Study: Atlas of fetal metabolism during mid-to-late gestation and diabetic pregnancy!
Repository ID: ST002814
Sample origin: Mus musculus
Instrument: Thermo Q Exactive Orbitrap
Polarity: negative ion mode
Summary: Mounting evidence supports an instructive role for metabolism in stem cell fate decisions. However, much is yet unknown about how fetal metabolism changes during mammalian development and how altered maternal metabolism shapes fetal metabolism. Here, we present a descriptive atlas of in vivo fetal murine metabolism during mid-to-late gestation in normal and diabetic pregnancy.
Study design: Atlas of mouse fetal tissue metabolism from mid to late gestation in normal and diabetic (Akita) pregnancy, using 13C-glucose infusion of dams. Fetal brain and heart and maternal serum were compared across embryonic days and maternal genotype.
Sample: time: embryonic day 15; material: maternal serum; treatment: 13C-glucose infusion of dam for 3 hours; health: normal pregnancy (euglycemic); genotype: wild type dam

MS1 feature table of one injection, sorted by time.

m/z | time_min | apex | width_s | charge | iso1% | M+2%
103.065 | 3.87 | 1.2e5 | 28 | - | - | -
353.032 | 3.87 | 1.1e5 | 25 | - | - | -
165.993 | 3.87 | 7.5e4 | 47 | - | - | -
187.998 | 3.87 | 6.4e4 | 37 | - | - | -
166.074 | 3.87 | 6.3e4 | 44 | - | - | -
193.080 | 3.87 | 5.0e4 | 63 | - | - | -
219.105 | 3.87 | 5.0e4 | 63 | - | - | -
166.024 | 3.87 | 4.9e4 | 25 | - | - | -
290.014 | 3.87 | 4.6e4 | 16 | - | - | -
190.016 | 3.87 | 4.3e4 | 38 | - | - | -
222.990 | 3.87 | 3.4e4 | 25 | - | - | -
169.060 | 3.87 | 3.2e4 | 44 | - | - | -
385.127 | 3.87 | 2.7e4 | 19 | - | - | -
298.105 | 3.93 | 3.8e5 | 56 | 1 | 14 | -
72.992 | 3.93 | 3.3e5 | 28 | - | - | -
373.052 | 3.93 | 1.7e5 | 31 | - | - | -
326.123 | 3.93 | 1.0e5 | 53 | - | - | -
103.035 | 3.93 | 9.0e4 | 35 | - | - | -
386.038 | 3.93 | 7.6e4 | 25 | - | - | -
164.056 | 3.93 | 6.7e4 | 31 | - | - | -
120.011 | 3.93 | 6.5e4 | 25 | - | - | -
156.101 | 3.93 | 5.3e4 | 37 | - | - | -
167.016 | 3.93 | 4.0e4 | 35 | - | - | -
182.976 | 3.93 | 2.0e4 | 47 | - | - | -
390.068 | 3.93 | 1.9e4 | 25 | - | - | -
190.070 | 3.98 | 1.8e5 | 53 | 1 | 12 | -
339.981 | 3.98 | 1.3e5 | 28 | - | - | -
182.896 | 3.98 | 9.4e4 | 25 | - | - | -
182.955 | 3.98 | 9.0e4 | 110 | - | - | -
182.956 | 3.98 | 8.0e4 | 22 | - | - | -
175.023 | 3.98 | 5.8e4 | 48 | - | - | -
165.960 | 3.98 | 5.1e4 | 31 | - | - | -
377.104 | 3.98 | 5.0e4 | 41 | - | - | -
203.031 | 3.98 | 5.0e4 | 32 | - | - | -
235.071 | 3.98 | 3.5e4 | 22 | - | - | -
166.029 | 3.98 | 3.4e4 | 153 | - | - | -
119.041 | 3.98 | 2.5e4 | 25 | - | - | -
183.041 | 4.03 | 5.4e5 | 45 | 1 | 8 | -
292.139 | 4.03 | 2.7e5 | 41 | 1 | 22 | 11
92.042 | 4.03 | 1.6e5 | 13 | - | - | -
103.050 | 4.03 | 1.6e5 | 48 | - | - | -
199.037 | 4.03 | 1.3e5 | 41 | - | - | -
103.042 | 4.03 | 9.3e4 | 44 | - | - | -
103.026 | 4.03 | 9.2e4 | 25 | - | - | -
164.015 | 4.03 | 6.3e4 | 16 | - | - | -
332.143 | 4.03 | 6.0e4 | 44 | - | - | -
164.063 | 4.03 | 6.0e4 | 22 | - | - | -
150.021 | 4.03 | 5.9e4 | 41 | - | - | -
392.136 | 4.03 | 4.1e4 | 28 | - | - | -
165.996 | 4.03 | 3.7e4 | 31 | - | - | -
198.034 | 4.03 | 2.6e4 | 25 | - | - | -
362.968 | 4.03 | 2.5e4 | 34 | - | - | -
94.954 | 4.03 | 2.2e4 | 38 | - | - | -
92.042 | 4.09 | 3.2e5 | 9 | - | - | -
410.086 | 4.09 | 1.7e5 | 28 | 1 | 23 | -
147.043 | 4.09 | 1.3e5 | 22 | - | - | -
103.067 | 4.09 | 1.2e5 | 28 | - | - | -
218.995 | 4.09 | 1.1e5 | 22 | - | - | -
338.035 | 4.09 | 7.5e4 | 35 | - | - | -
163.038 | 4.09 | 6.8e4 | 28 | - | - | -
179.010 | 4.09 | 5.8e4 | 28 | - | - | -
89.008 | 4.09 | 5.7e4 | 22 | - | - | -
373.196 | 4.09 | 4.6e4 | 16 | - | - | -
208.060 | 4.09 | 4.4e4 | 38 | - | - | -
74.023 | 4.09 | 4.1e4 | 31 | - | - | -
355.014 | 4.09 | 3.9e4 | 28 | - | - | -
181.075 | 4.09 | 3.9e4 | 32 | - | - | -
411.107 | 4.09 | 3.7e4 | 41 | - | - | -
248.053 | 4.09 | 3.6e4 | 19 | - | - | -
89.044 | 4.14 | 4.1e5 | 12 | - | - | -
89.028 | 4.14 | 2.8e5 | 35 | - | - | -
298.159 | 4.14 | 1.8e5 | 45 | - | - | -
82.952 | 4.14 | 1.8e5 | 22 | - | - | -
342.091 | 4.14 | 1.5e5 | 44 | - | - | -
412.101 | 4.14 | 1.4e5 | 25 | - | - | -
182.937 | 4.14 | 1.1e5 | 63 | - | - | -
339.081 | 4.14 | 8.7e4 | 48 | - | - | -
296.098 | 4.14 | 8.0e4 | 38 | - | - | -
327.022 | 4.14 | 7.8e4 | 15 | - | - | -
200.060 | 4.14 | 7.4e4 | 32 | - | - | -
312.071 | 4.14 | 7.1e4 | 38 | - | - | -
164.047 | 4.14 | 6.4e4 | 31 | - | - | -
279.067 | 4.14 | 5.4e4 | 32 | - | - | -
84.950 | 4.14 | 5.2e4 | 25 | - | - | -
417.062 | 4.14 | 4.6e4 | 19 | - | - | -
433.071 | 4.14 | 4.3e4 | 28 | - | - | -
404.129 | 4.14 | 3.7e4 | 15 | - | - | -
133.030 | 4.14 | 3.5e4 | 32 | - | - | -
178.016 | 4.14 | 3.2e4 | 35 | - | - | -
289.139 | 4.14 | 2.8e4 | 34 | - | - | -
189.055 | 4.19 | 4.5e5 | 29 | - | - | -
92.009 | 4.19 | 4.0e5 | 16 | - | - | -
92.042 | 4.19 | 3.7e5 | 26 | - | - | -
193.061 | 4.19 | 3.2e5 | 32 | - | - | -
201.056 | 4.19 | 3.1e5 | 32 | 1 | 24 | 12
221.011 | 4.19 | 2.1e5 | 32 | 1 | 20 | -
224.021 | 4.19 | 1.5e5 | 32 | - | - | -
92.037 | 4.19 | 1.1e5 | 38 | - | - | -
188.985 | 4.19 | 9.9e4 | 25 | - | - | -
115.019 | 4.19 | 8.4e4 | 32 | - | - | -
